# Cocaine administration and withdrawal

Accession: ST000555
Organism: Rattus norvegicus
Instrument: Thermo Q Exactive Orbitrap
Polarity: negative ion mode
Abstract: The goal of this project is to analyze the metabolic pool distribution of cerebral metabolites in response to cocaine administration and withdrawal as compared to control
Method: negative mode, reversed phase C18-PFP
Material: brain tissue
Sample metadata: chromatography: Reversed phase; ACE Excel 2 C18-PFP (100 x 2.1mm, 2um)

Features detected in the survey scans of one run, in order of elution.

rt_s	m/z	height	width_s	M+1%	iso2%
49	517.9	7.1e3	2	46	-
49	795.0	6.5e3	2	-	-
49	335.2	2.2e4	3	18	-
49	601.1	1.6e4	5	-	-
49	426.2	9.3e3	3	-	-
49	85.1	6.9e3	2	-	-
50	256.2	1.9e4	3	18	-
50	425.0	1.8e4	7	-	-
50	549.0	1.6e4	3	37	-
50	839.2	7.6e3	3	39	-
50	845.0	5.8e3	4	-	-
51	383.2	2.4e4	4	19	-
51	424.3	1.2e4	3	-	-
51	181.1	9.0e3	4	-	-
51	705.1	7.8e3	2	-	-
51	201.1	6.7e3	3	-	-
51	892.9	2.8e4	2	42	18
52	194.1	7.1e3	6	-	-
52	196.1	9.7e3	2	-	-
52	701.1	9.6e3	2	38	-
52	321.1	8.3e3	2	-	-
52	620.0	8.2e3	2	36	-
52	700.2	8.2e3	3	-	-
52	602.2	6.5e3	3	-	-
52	238.1	6.4e3	2	-	-
52	292.2	8.6e3	2	30	-
52	266.1	6.6e3	2	-	-
52	125.1	5.4e3	2	-	-
53	683.0	6.9e3	2	-	-
53	215.1	6.7e3	2	-	-
53	236.1	1.2e4	4	-	-
53	558.1	6.5e3	2	-	-
54	359.1	2.1e4	2	24	-
54	206.0	6.3e3	2	-	-
54	276.0	1.4e4	2	22	-
54	647.0	7.6e3	3	21	-
55	455.9	1.1e4	2	28	16
55	817.0	1.7e4	2	40	11
55	387.0	1.7e4	3	-	-
55	262.1	1.3e4	2	-	-
55	413.9	7.4e3	1	-	-
56	172.1	7.5e3	3	-	-
56	838.3	6.9e3	2	-	-
56	605.0	1.4e4	2	19	-
56	839.1	9.8e3	3	24	-
56	820.1	8.6e3	3	46	28
56	545.2	7.0e3	3	22	-
56	687.0	5.6e3	3	40	24
57	587.0	9.2e3	3	28	-
57	382.1	7.3e3	2	-	-
57	710.8	6.5e3	3	-	-
57	763.2	1.2e4	10	-	-
57	318.0	1.1e4	2	19	14
58	222.1	7.0e3	2	-	-
58	199.1	6.0e3	4	-	-
59	862.1	1.9e4	2	42	10
59	612.2	1.7e4	2	36	14
59	393.1	7.1e3	2	20	-
59	831.1	1.1e4	3	55	21
60	265.2	8.8e3	2	20	-
60	346.2	7.3e3	2	-	-
60	166.1	6.9e3	2	-	-
60	482.3	5.6e3	2	21	10
60	698.9	6.4e3	2	40	-
61	605.0	9.1e3	4	36	-
61	200.2	5.9e3	3	-	-
61	545.3	5.7e3	2	-	-
61	867.1	3.3e4	3	51	19
61	949.1	1.4e4	2	44	23
61	187.1	1.0e4	3	18	18
61	853.0	8.5e3	2	38	15
61	205.1	7.3e3	3	-	-
61	503.0	6.8e3	4	25	-
61	357.1	2.1e4	2	17	7
61	245.2	7.7e3	2	24	-
61	647.0	6.1e3	3	21	-
62	971.1	2.4e4	2	32	16
62	542.2	7.7e3	2	28	16
63	111.1	1.1e4	2	-	-
63	847.2	1.0e4	2	40	-
63	909.0	5.8e3	2	34	-
63	372.2	2.2e4	2	19	12
63	243.1	1.9e4	3	21	-
64	858.1	7.6e3	2	44	-
64	817.1	3.2e4	2	36	17
64	147.1	2.0e4	2	-	-
64	342.2	9.2e3	2	-	-
64	249.0	7.8e3	2	27	18
64	447.8	6.7e3	2	24	-
65	303.0	3.2e4	2	17	-
65	300.0	1.8e4	2	12	-
65	299.1	1.5e4	2	-	-
65	154.1	1.2e4	2	-	-
65	310.1	9.3e3	2	23	13
65	445.1	8.2e3	2	43	-
65	167.1	7.5e3	3	-	-
65	302.3	6.8e3	2	-	-
65	345.2	6.4e3	2	29	-
65	318.2	5.9e3	2	-	-
65	196.1	1.8e4	2	-	-
65	259.2	1.3e4	2	19	-
65	632.1	1.0e4	2	-	-
65	262.1	9.7e3	2	-	-
65	633.2	7.1e3	2	33	-
66	978.3	2.5e4	2	-	-
66	982.0	1.8e4	3	31	9
66	628.1	1.5e4	2	-	-
66	230.2	1.2e4	2	-	-
66	729.1	1.1e4	2	-	-
66	217.1	5.8e3	4	-	-
66	625.0	5.5e3	2	-	-
66	397.1	9.5e3	2	32	16
67	413.2	2.0e4	5	-	-
67	245.1	7.4e3	2	-	-
67	405.2	7.0e3	2	16	-
67	145.1	6.5e3	2	-	-
68	253.1	3.7e4	2	-	-
68	121.0	2.7e4	3	-	-
68	271.1	1.1e4	2	-	-
68	507.1	7.4e3	2	35	17
68	242.1	1.1e4	2	-	-
69	254.1	1.8e4	2	-	-
69	865.0	5.6e3	9	-	-
70	849.0	6.7e3	8	40	-
71	299.0	3.7e4	3	12	3
71	168.1	1.3e4	2	-	-
71	355.1	9.2e3	2	26	-
71	553.0	8.6e3	4	28	10
71	997.1	5.7e3	3	-	-
72	276.1	2.0e4	4	-	-
72	286.1	1.4e4	2	-	-
72	413.9	5.9e3	3	-	-
72	322.2	5.6e3	2	22	-
73	767.0	1.0e4	3	29	-
73	233.1	9.9e3	2	17	-
73	577.3	2.9e4	3	23	10
74	925.2	1.6e4	12	-	-
74	542.2	6.9e3	3	31	-
74	359.2	1.3e4	3	16	-
75	996.0	4.0e4	2	38	9
75	962.9	1.2e4	3	-	-
75	135.0	1.2e4	4	13	-
75	216.1	9.1e3	4	23	27
75	167.2	6.2e3	3	-	-
75	180.1	1.2e4	3	-	-
78	929.1	1.2e4	3	-	-
78	358.2	1.0e4	3	-	-
78	235.0	2.1e4	2	-	-
78	191.1	1.8e4	2	-	-
78	190.0	1.3e4	2	-	-
78	277.1	1.0e4	4	-	-
78	205.0	9.8e3	2	-	-
78	162.1	7.4e3	2	-	-
78	192.1	7.4e3	2	-	-
78	329.1	6.0e3	2	-	-
79	206.1	2.8e4	2	14	-
79	236.1	2.8e4	2	18	-
79	466.0	7.3e3	2	27	-
80	461.2	1.8e4	2	24	-
80	230.1	8.7e3	2	-	-
81	243.1	2.3e4	3	-	-
81	575.8	1.4e4	3	-	-
81	396.2	1.0e4	2	34	-
81	335.1	9.6e3	3	37	23
82	398.2	1.7e4	1	-	-
82	275.2	7.3e3	2	-	-
82	137.0	6.3e3	3	-	-
82	582.3	1.1e4	2	29	-
82	499.3	8.2e3	2	53	14
82	588.4	6.5e3	2	27	-
83	273.1	1.5e4	2	-	-
83	370.1	1.2e4	2	-	-
83	473.1	6.8e3	2	-	-
83	491.3	6.3e3	3	47	-
83	385.2	2.3e4	2	25	-
83	802.9	1.1e4	2	-	-
83	841.1	8.2e3	2	37	-
83	329.1	7.1e3	2	-	-
83	515.1	5.9e3	1	30	-
83	545.3	5.7e3	3	-	-
83	344.2	3.0e4	2	12	-
83	820.5	1.4e4	2	28	-
83	788.4	7.1e3	3	-	-
83	379.2	6.4e3	2	-	-
83	930.7	5.9e3	2	-	-
83	213.2	5.7e3	4	-	-
84	224.1	1.5e4	2	-	-
84	503.0	8.1e3	3	-	-
84	922.3	7.8e3	2	42	-
84	148.1	6.8e3	2	-	-
84	556.5	3.3e4	2	-	-
84	188.0	3.0e4	3	15	-
84	401.2	2.1e4	2	37	10
84	661.8	1.9e4	2	33	14
84	116.0	1.7e4	2	-	-
84	358.2	1.4e4	2	20	-
84	581.3	9.1e3	3	55	-
85	274.1	2.8e4	2	14	-
85	521.3	2.6e4	2	-	-
86	194.1	3.0e4	2	18	-
86	433.3	6.0e3	2	-	-
86	511.1	5.5e3	2	26	-
86	149.0	1.7e4	2	-	-
86	155.1	1.3e4	2	15	-
86	344.1	1.2e4	2	-	-
86	281.1	7.6e3	2	-	-
86	289.0	7.3e3	2	-	-
86	296.1	7.1e3	1	-	-
86	341.2	6.6e3	3	-	-
86	200.1	6.0e3	2	-	-
86	399.2	5.5e3	2	-	-
86	190.1	5.5e3	2	-	-
86	329.1	3.2e4	2	15	-
86	374.0	2.7e4	2	-	-
86	197.0	6.5e3	3	-	-
86	370.2	6.5e3	2	-	-
86	360.2	6.0e3	3	-	-
87	404.2	1.6e4	2	25	-
87	376.3	7.8e3	3	-	-
87	554.8	7.3e3	1	-	-
87	381.2	3.0e4	2	19	-
87	726.1	6.5e3	3	38	-
88	528.9	1.1e4	2	-	-
88	461.2	7.0e3	3	-	-
88	228.1	6.5e3	2	-	-
88	374.2	3.8e4	2	16	-
88	380.2	1.8e4	2	-	-
88	146.1	1.4e4	3	12	-
88	592.7	8.7e3	3	-	-
88	88.1	8.3e3	3	-	-
88	679.3	6.6e3	3	56	-
88	302.1	6.2e3	2	-	-
88	140.1	6.1e3	2	-	-
88	476.0	2.5e4	2	28	-
88	257.2	2.4e4	2	-	-
89	501.3	3.8e4	2	19	-
89	204.1	2.4e4	2	-	-
89	454.2	1.4e4	2	30	21
89	290.1	1.0e4	2	-	-
89	160.1	7.3e3	2	-	-
89	490.1	6.1e3	4	-	-
89	603.1	5.7e3	3	44	28
89	400.1	1.6e4	3	25	-
89	482.1	9.6e3	2	42	-
89	206.1	8.4e3	2	-	-
89	317.2	8.4e3	2	-	-
89	389.1	6.5e3	3	33	-
89	201.1	5.9e3	2	-	-
90	494.8	2.4e4	3	16	20
90	236.1	2.1e4	2	15	-
90	400.2	1.2e4	3	36	-
90	224.1	1.0e4	2	-	-
90	272.2	9.9e3	2	-	-
90	506.2	8.6e3	2	-	-
90	453.2	7.8e3	2	-	-
90	243.1	2.6e4	2	26	-
91	221.1	2.0e4	2	9	-
91	465.2	1.3e4	3	-	-
91	440.2	1.2e4	2	27	-
91	256.2	1.1e4	2	-	-
91	541.0	7.7e3	2	36	-
91	886.6	5.5e3	3	39	-
91	324.2	3.3e4	1	25	-
91	167.0	2.3e4	2	17	-
91	289.1	1.2e4	2	-	-
91	629.0	6.8e3	6	42	-
92	350.1	2.5e4	4	21	18
92	700.1	9.6e3	2	43	-
92	531.0	9.2e3	2	-	-
92	301.1	8.0e3	2	-	-
92	475.2	7.7e3	3	-	-
92	419.3	6.2e3	2	-	-
92	622.0	2.5e4	3	37	10
92	302.1	1.1e4	3	-	-
93	206.0	2.8e4	2	-	-
93	274.2	2.1e4	2	-	-
93	476.2	1.4e4	2	-	-
93	259.2	1.0e4	2	15	-
93	229.2	7.7e3	2	-	-
93	257.1	2.2e4	2	23	-
93	228.1	2.1e4	2	-	-
93	973.0	1.4e4	3	-	-
93	503.2	1.2e4	2	21	-
93	755.9	8.8e3	2	47	-
93	305.3	6.4e3	2	-	-
93	606.2	5.9e3	2	-	-
94	567.2	2.4e4	2	25	9
94	835.0	2.2e4	2	41	14
94	444.2	1.8e4	2	-	-
94	736.1	1.4e4	1	-	-
94	681.1	9.4e3	3	39	-
94	279.1	9.1e3	2	-	-
94	719.2	7.7e3	2	64	-
94	712.1	1.4e4	3	-	-
94	251.0	6.9e3	3	-	-
94	542.8	4.0e4	2	24	-
94	330.2	2.9e4	2	16	-
94	597.8	2.3e4	2	34	-
94	865.7	1.4e4	2	30	-
94	551.0	1.2e4	2	-	-
94	207.1	5.5e3	4	-	-
95	208.1	2.2e4	2	21	-
95	859.0	2.1e4	2	50	-
95	420.2	1.3e4	2	-	-
95	743.9	6.7e3	3	-	-
95	411.1	5.6e3	5	-	-
95	591.2	2.3e4	3	37	10
95	229.1	9.1e3	2	-	-
95	964.8	7.8e3	1	-	-
95	264.1	6.4e3	3	-	-
96	664.0	1.7e4	1	-	-
96	378.2	1.5e4	2	-	-
96	393.1	1.2e4	2	-	-
96	655.9	9.5e3	1	37	-
96	810.1	8.4e3	2	-	-
96	713.0	7.6e3	2	-	-
96	971.6	7.2e3	4	-	-
96	409.2	6.9e3	2	-	-
96	372.1	3.7e4	2	16	-
96	761.1	3.5e4	1	-	-
96	369.2	3.1e4	2	19	-
96	753.1	2.2e4	2	37	11
96	760.4	9.4e3	2	-	-
96	749.8	6.1e3	1	-	-
96	661.0	5.9e3	2	-	-
97	934.7	1.5e4	2	26	-
97	946.0	1.5e4	2	-	-
97	364.2	5.9e3	3	-	-
97	288.1	5.8e3	2	-	-
97	243.1	5.5e3	2	-	-
97	170.1	3.3e4	2	-	-
97	694.9	2.7e4	2	27	-
97	259.2	1.2e4	2	-	-
97	979.0	1.0e4	2	-	-
97	824.9	8.5e3	2	-	-
97	870.1	6.0e3	2	59	-
98	768.9	1.9e4	1	32	17
98	316.1	1.8e4	2	-	-
98	895.9	1.8e4	2	51	-
98	330.1	1.4e4	2	-	-
98	882.0	7.8e3	3	50	-
98	240.1	7.0e3	2	-	-
98	978.1	6.6e3	3	-	-
98	315.2	6.5e3	4	-	-
98	383.2	2.9e4	2	20	-
98	228.1	1.2e4	2	-	-
98	435.2	1.0e4	4	-	-
98	295.1	5.7e3	2	-	-
98	393.0	1.3e4	2	-	-
99	245.1	1.3e4	2	14	-
99	419.1	1.1e4	1	-	-
99	162.0	8.1e3	2	-	-
99	445.2	6.8e3	3	36	-
99	454.3	5.8e3	2	-	-
99	325.1	5.7e3	4	-	-
99	542.3	1.5e4	2	30	-
99	590.1	1.4e4	2	47	-
99	436.3	1.2e4	2	-	-
99	971.5	7.0e3	4	-	-
99	759.1	5.6e3	3	-	-
100	452.1	8.2e3	9	-	-
100	442.1	6.8e3	2	-	-
100	429.1	5.9e3	2	-	-
100	316.1	1.5e4	2	-	-
100	619.1	1.4e4	2	32	20
100	650.2	1.3e4	2	38	-
100	434.2	7.5e3	9	-	-
100	317.1	7.3e3	2	-	-
100	244.2	7.1e3	3	-	-
101	437.2	3.2e4	2	29	11
101	485.0	2.0e4	2	33	-
101	164.1	2.0e4	2	-	-
101	464.2	7.8e3	2	22	-
101	955.4	7.2e3	3	-	-
101	420.3	7.1e3	2	-	-
101	407.2	5.6e3	4	-	-
101	269.0	1.2e4	2	20	-
101	242.1	1.0e4	2	-	-
101	544.1	1.0e4	1	40	30
101	137.1	8.8e3	4	-	-
101	488.2	8.0e3	4	-	-
101	745.2	6.7e3	3	-	-
101	955.2	5.8e3	3	-	-
101	115.1	5.7e3	55	-	-
101	466.1	5.6e3	4	-	-
102	475.2	2.3e4	2	21	-
102	266.2	2.0e4	2	-	-
102	175.1	1.1e4	4	-	-
102	174.1	6.2e3	3	-	-
102	520.0	5.8e3	2	-	-
102	250.1	3.2e4	2	-	-
102	400.1	2.8e4	2	24	-
102	259.1	1.9e4	2	12	-
102	635.3	1.2e4	2	30	-
102	395.2	9.4e3	3	-	-
102	227.2	8.8e3	2	-	-
102	636.2	5.6e3	2	-	-
103	161.1	9.2e3	3	-	-
103	467.2	8.3e3	2	33	-
103	738.9	2.8e4	2	45	-
